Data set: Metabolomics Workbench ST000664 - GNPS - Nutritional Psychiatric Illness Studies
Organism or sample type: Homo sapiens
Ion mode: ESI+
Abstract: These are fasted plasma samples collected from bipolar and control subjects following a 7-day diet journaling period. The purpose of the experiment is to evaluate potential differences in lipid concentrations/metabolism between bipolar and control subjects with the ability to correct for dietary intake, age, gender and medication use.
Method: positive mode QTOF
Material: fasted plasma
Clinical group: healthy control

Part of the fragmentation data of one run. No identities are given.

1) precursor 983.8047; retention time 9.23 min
strong (>30%): 429.3732 983.8044 445.3686
medium (5-30%): 503.4228
weak (<5%): 430.3762 789.6158 446.3794

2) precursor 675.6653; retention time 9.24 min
strong (>30%): 640.6279 360.3526
medium (5-30%): 675.6663
weak (<5%): 658.6395

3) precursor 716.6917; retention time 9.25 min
strong (>30%): 716.6933 59.0628
weak (<5%): 714.4214

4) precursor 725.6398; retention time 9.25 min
strong (>30%): 725.6401
medium (5-30%): 59.0624
weak (<5%): 665.6488 665.6688 195.0388 542.4991 426.3726 531.4247 59.0825

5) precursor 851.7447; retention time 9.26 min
strong (>30%): 195.0356 851.7387
medium (5-30%): 681.6276 816.6645 578.5208
weak (<5%): 116.9680 59.0628 816.7056 800.6285 668.6416 792.6279 791.6290 816.4983 696.5841 576.5094

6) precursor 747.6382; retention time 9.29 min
strong (>30%): 747.6326
medium (5-30%): 681.6100 641.6461 59.0616 184.0704 640.6297 88.0773
weak (<5%): 641.6216 687.6101 553.6280 360.3624 195.0327 553.5978 89.0795 90.0567 195.0414 89.0704

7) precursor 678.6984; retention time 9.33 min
strong (>30%): 643.6376 660.6655
medium (5-30%): 642.6400 362.3584 264.2684 361.3544 641.6297 292.3003
weak (<5%): 363.3615 360.3536

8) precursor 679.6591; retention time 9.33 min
strong (>30%): 661.6676 644.6394
medium (5-30%): 643.6520 264.2698 265.2706 293.3041 642.6321 292.2998
weak (<5%): 363.3599 362.3586 361.3577 364.3632

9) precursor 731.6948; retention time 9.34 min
strong (>30%): 640.6313 184.0741
medium (5-30%): 731.6913 370.3446 369.3510
weak (<5%): 339.2851 696.5713 195.0412 360.3406 264.2694 239.2304 74.0620 73.0763 640.6730

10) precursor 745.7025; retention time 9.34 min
strong (>30%): 745.7055
medium (5-30%): 88.0766 685.6347 184.0738
weak (<5%): 604.5246 59.0636 185.0739 680.6132 261.2267 70.0676 604.5436

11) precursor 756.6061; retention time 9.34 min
strong (>30%): 756.6028
medium (5-30%): 696.5877 337.2424
weak (<5%): 355.2527 714.5956 397.2951 184.0726 416.3065

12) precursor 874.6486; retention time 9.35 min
strong (>30%): 874.6470 680.6209 217.0184
weak (<5%): 575.5060 857.7288 195.0376 601.5095

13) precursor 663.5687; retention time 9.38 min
strong (>30%): 663.5649
medium (5-30%): 295.2255 495.2578 607.3843 383.3300 551.3246 369.3498
weak (<5%): 645.6601 551.3538 295.3196 294.3166 645.6139 439.2035 368.3900 381.3137 195.0351 59.0645 121.1008 327.0868 305.3058 280.2930 277.2105 269.3131

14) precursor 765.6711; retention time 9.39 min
strong (>30%): 680.6201 765.6658
medium (5-30%): 580.5356 703.6057
weak (<5%): 59.0632 107.9677

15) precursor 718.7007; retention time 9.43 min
strong (>30%): 718.6985
medium (5-30%): 59.0631 184.0731
weak (<5%): 60.0660 640.6195 577.5295 421.3702 603.5234 489.4236 700.6647 660.6158 369.3549 629.2638 701.5784 611.2521 701.6206 701.5972

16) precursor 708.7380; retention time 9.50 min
strong (>30%): 708.7312
medium (5-30%): 369.3553 59.0630 673.6073 673.5782
weak (<5%): 650.6763 367.3409 371.3565 593.5690 317.1994 203.1802 370.3509 313.2878 190.1829

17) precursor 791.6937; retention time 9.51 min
strong (>30%): 791.6846
medium (5-30%): 59.0627 773.5647 184.0728
weak (<5%): 606.5477 491.4144 604.5289 755.5270 578.5021 492.4083 757.5603 576.5049 195.0352 603.5214 185.0732 546.4634 521.4537 576.4825 574.4951 550.4799 520.4341 496.4189 494.4253 493.4360 733.5414 494.4068

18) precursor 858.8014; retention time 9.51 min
strong (>30%): 549.4854 547.4719
medium (5-30%): 841.6891 575.5032 599.5016 195.0360 184.0731 573.4863 601.5203
weak (<5%): 613.4831 585.4459 587.4664 59.0626 763.5150 823.6923 561.4498 782.7391

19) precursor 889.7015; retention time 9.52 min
strong (>30%): 889.7025 872.7322
medium (5-30%): 590.4838 616.5015 589.4808 578.5214 592.4987 615.4962 602.5198 604.5358 591.5015 577.5187
weak (<5%): 576.5039 575.5029 195.0359 277.2155 601.5137 278.2205 603.5268 544.4407 570.4622 574.4918 854.7274 886.8425 317.2078

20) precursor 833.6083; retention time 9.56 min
strong (>30%): 833.6005 195.0359
medium (5-30%): 550.4920 602.5143 184.0723 524.4762 523.4716
weak (<5%): 522.4644 798.7674 816.6740 549.4825 774.4858 774.5402 650.5844 816.6472 650.5377 604.5325 521.4600 773.4219 815.7732 116.9670 59.0628 601.5121 548.4805 549.5070 355.0753 774.5875 650.5120

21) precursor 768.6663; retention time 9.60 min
strong (>30%): 768.6733
medium (5-30%): 751.6345 750.7178 191.1037 151.0756 579.5228 579.5444 184.0711 709.5228 522.4489
weak (<5%): 627.5351 750.7704 205.1890 397.3179 395.3056 533.4370 733.4957 149.1342 627.5057 627.5598 423.3192 287.2020 467.4000 559.4379 686.5579 493.4219 163.1508 524.4589

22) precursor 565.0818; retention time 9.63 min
strong (>30%): 371.0547
medium (5-30%): 195.0357 329.0084 565.0792 310.9931
weak (<5%): 353.0487 116.9708

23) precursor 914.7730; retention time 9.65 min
strong (>30%): 914.7739
medium (5-30%): 897.7490 615.5014 603.5338 601.5189 599.5005 569.4603 879.7273 856.7006 617.5009 595.4766 895.7540 647.5116
weak (<5%): 577.5118 641.5165 603.5099 575.4971 617.5251 613.4805 895.7060 593.4530 897.6898 203.1822 895.6263 602.5198 591.5071 277.2128 285.2300

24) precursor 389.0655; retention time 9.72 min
strong (>30%): 195.0362 116.9681
medium (5-30%): 371.0547 389.0628 134.9778
weak (<5%): 152.9889

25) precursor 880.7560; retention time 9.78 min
strong (>30%): 599.5053 577.5175 583.4724 575.4992
medium (5-30%): 863.7183 585.4882 597.4816 595.4694 795.6503 822.6635 184.0703 845.6882 587.4973 862.7986 821.6136 863.6730 593.5169 607.5633
weak (<5%): 795.6123 593.5388 261.2121 877.8758 247.2005 821.6578 607.5161 617.5190 263.2362 337.2751

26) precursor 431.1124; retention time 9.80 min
strong (>30%): 237.0839 195.0361
medium (5-30%): 116.9679 431.1148
weak (<5%): 134.9794 166.0915 165.0897

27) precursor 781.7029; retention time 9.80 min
strong (>30%): 781.6996
medium (5-30%): 59.0626
weak (<5%): 746.6176 722.4781 764.6438 598.5001 779.1968 598.4852 721.4694 522.4403 763.6613 598.5445 576.5231 222.0560

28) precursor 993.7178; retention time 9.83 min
strong (>30%): 648.5023 195.0358 647.4996
medium (5-30%): 976.7386 672.5046 696.5056 873.6893 311.2361 671.4891 695.4878
weak (<5%): 337.2724 116.9676 799.6954 645.4743 990.5466

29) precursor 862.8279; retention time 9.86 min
strong (>30%): 603.5349 575.5037
medium (5-30%): 845.7203 577.5182 563.4628
weak (<5%): 549.4885 589.4865 547.4714 601.5173

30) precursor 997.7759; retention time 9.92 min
strong (>30%): 429.3728
medium (5-30%): 195.0360 445.3682
weak (<5%): 196.0397 503.4219

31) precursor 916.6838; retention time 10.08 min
strong (>30%): 605.5405 604.5364 603.5336 899.7537 916.6832
medium (5-30%): 601.5165 617.5062 607.5585
weak (<5%): 577.5158 606.5438 898.7803 602.5203 600.4995 599.4941 603.5868 616.4993 339.2867 645.5394 881.7751 881.7359 615.4839 616.5137 265.2534

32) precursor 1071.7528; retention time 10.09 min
strong (>30%): 1071.7550 877.7142 195.0371
medium (5-30%): 876.7062 901.7335 116.9678 369.1227
weak (<5%): 295.1041 281.0492 296.1035 221.0886 876.7308 193.0218 372.1160 198.1560 926.7353 222.0851 875.7156 874.9056 749.4335 663.5785 217.0163 446.1369

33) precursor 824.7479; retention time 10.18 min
strong (>30%): 824.7496
medium (5-30%): 550.4824 551.4858 525.4774 524.4687 578.5146 549.4775 579.5144 526.4813 552.4950 577.5062 523.4623 527.4823
weak (<5%): 553.4987 580.5256 576.5046 548.4730 522.4537 581.5319 807.7120 606.5469 521.4601 807.7337 522.4719 607.5339 605.5469 184.0776 212.2118

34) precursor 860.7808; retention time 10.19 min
strong (>30%): 601.5112 563.4940 575.4968 843.7277 562.4934 573.4822 561.4794 603.5238 549.4821 547.4667 600.5088 565.5073
medium (5-30%): 842.8183 602.5170 560.4733 587.4937 564.5060 577.5117 586.4932 574.4921 589.5115 588.5013 578.5272 576.5111 263.2365 825.7126 599.4984 339.2850

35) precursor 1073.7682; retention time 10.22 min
strong (>30%): 195.0365 1073.7686 879.7289
medium (5-30%): 878.7234
weak (<5%): 116.9682

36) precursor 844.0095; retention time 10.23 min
strong (>30%): 544.5441 547.4712 523.4728 599.5023 571.4889 549.4850 577.5305
medium (5-30%): 184.0710 250.2506 537.4764 579.4559 572.5798 571.4612 550.4846 545.4480 339.2926 287.2449 575.5013 573.4717 573.4911 547.4908 546.5742 523.4478 509.4632 827.7150
weak (<5%): 577.5007

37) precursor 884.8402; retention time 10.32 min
strong (>30%): 866.8323 563.5037
medium (5-30%): 867.7442 587.5034 599.5034 586.5926 611.5015 264.2688 585.4888 604.6024 589.5189 625.5198 537.4897 575.5049 597.4897
weak (<5%): 565.5200 287.2371 602.5844 236.2370 262.2543 849.7274 613.5141 577.5183 313.2713 628.6021 630.6176 551.5023 802.7031

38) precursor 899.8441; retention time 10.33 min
strong (>30%): 882.7612 602.5208 600.5060 601.5180 599.5029 604.5377 626.5230 603.5366
medium (5-30%): 576.5077 864.7529 625.5196 575.5039 578.5233 598.4917 896.8959 339.2907 628.5375 263.2379 577.5201 261.2225
weak (<5%): 597.4871 340.2942 265.2535 337.2749 550.4890 262.2256 264.2411 574.4909

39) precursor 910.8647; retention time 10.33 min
strong (>30%): 892.8458 589.5186 893.7534
medium (5-30%): 612.6066 611.5016 630.6177 623.5024 828.7144 613.5193 625.5196 577.5174 637.5170 563.5024 262.2538 591.5338 601.5178 264.2697 599.4984 287.2380
weak (<5%): 602.5174 651.5356 600.5029 339.2910 269.2279 604.5326 628.6019 203.1798 327.2909

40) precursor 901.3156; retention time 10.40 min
strong (>30%): 601.5156 603.5321 602.5218 579.5251 578.5198
medium (5-30%): 883.7673 604.5390 901.3249 600.5089 627.5264 577.5157 884.7667 626.5243 596.8583 580.5311 599.5039 612.8890 597.8609
weak (<5%): 576.5164 865.7557 340.2985 339.2941 288.2419 605.5448 628.5367 313.2729 314.2808 575.5096

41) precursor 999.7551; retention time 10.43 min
strong (>30%): 195.0370 999.7564
medium (5-30%): 939.7493
weak (<5%): 879.7530 575.5052 116.9686 100.1142 982.6943 576.5033 601.5184 143.1192 940.7598

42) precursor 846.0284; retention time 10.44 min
strong (>30%): 787.6108 547.4647 549.4918 573.4882 546.5585 575.5001 574.4901 600.5074 574.6085 252.2671 546.5847
medium (5-30%): 548.4832 600.5939 601.5298 550.5067 828.7921 184.0695 548.5663 787.5700 573.4622 572.5652 572.5991

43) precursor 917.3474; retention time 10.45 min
strong (>30%): 612.8827 917.3409 613.8901
medium (5-30%): 611.8784 614.8940
weak (<5%): 610.8901

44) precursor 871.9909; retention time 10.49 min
strong (>30%): 575.5037 599.5015 572.5737 573.4849
medium (5-30%): 574.5895 855.7437 854.8255 576.5038 600.6008 598.4875 577.5253 574.5015 854.7271 601.5153 598.6035 597.4883 574.4821 600.5255 313.2700 537.4828 813.7048 813.6757 252.2706 855.7943 836.7220
weak (<5%): 813.6423 263.2397 550.5151

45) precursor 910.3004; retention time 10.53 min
strong (>30%): 910.3016
medium (5-30%): 606.8458 905.7515 607.8510 608.8589 605.8434 610.8755 609.8624 611.8834
weak (<5%): 612.8804 613.8987 905.7200 625.5125 623.4990 603.5413 612.9081 609.8290 604.8314 601.5277 621.4913 604.8692 649.5118 611.8431 610.8210

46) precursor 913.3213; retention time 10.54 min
strong (>30%): 913.3220 609.8658
medium (5-30%): 608.8604 610.8743 611.8763 894.8623 612.8825 895.8668
weak (<5%): 613.8903 591.5364 264.2694 607.8541 614.6205 592.5382 896.7791 613.5242 625.5114 614.5211 632.6353

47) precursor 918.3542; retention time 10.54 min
strong (>30%): 613.8906 918.3499
medium (5-30%): 612.8854 614.8973
weak (<5%): 611.8917

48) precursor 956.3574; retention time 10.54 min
strong (>30%): 956.3567
medium (5-30%): 59.0627
weak (<5%): 100.1121 938.8042 953.6890 602.5146 939.7930 608.5715 953.7578 699.5404 575.4967

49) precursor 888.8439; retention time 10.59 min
strong (>30%): 589.5180 591.5334 601.5182 603.5335
medium (5-30%): 615.5338 871.7729 575.5032 587.5034
weak (<5%): 577.5185 263.2365 870.8596 617.5522 853.7645

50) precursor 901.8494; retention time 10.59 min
strong (>30%): 602.5217 604.5376 601.5189 884.7776 603.5341 600.5069
medium (5-30%): 578.5220 628.5380 577.5179 580.5367 599.5023 627.5356 606.5526 579.5346 866.7600
weak (<5%): 605.5499 339.2887 898.9067 883.8625 576.5068 289.2531 263.2364 313.2743

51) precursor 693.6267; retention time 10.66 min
strong (>30%): 371.3595 370.3555 693.6276 372.3635
medium (5-30%): 369.3521
weak (<5%): 161.1313 244.2168 162.1354 147.1183 148.1206
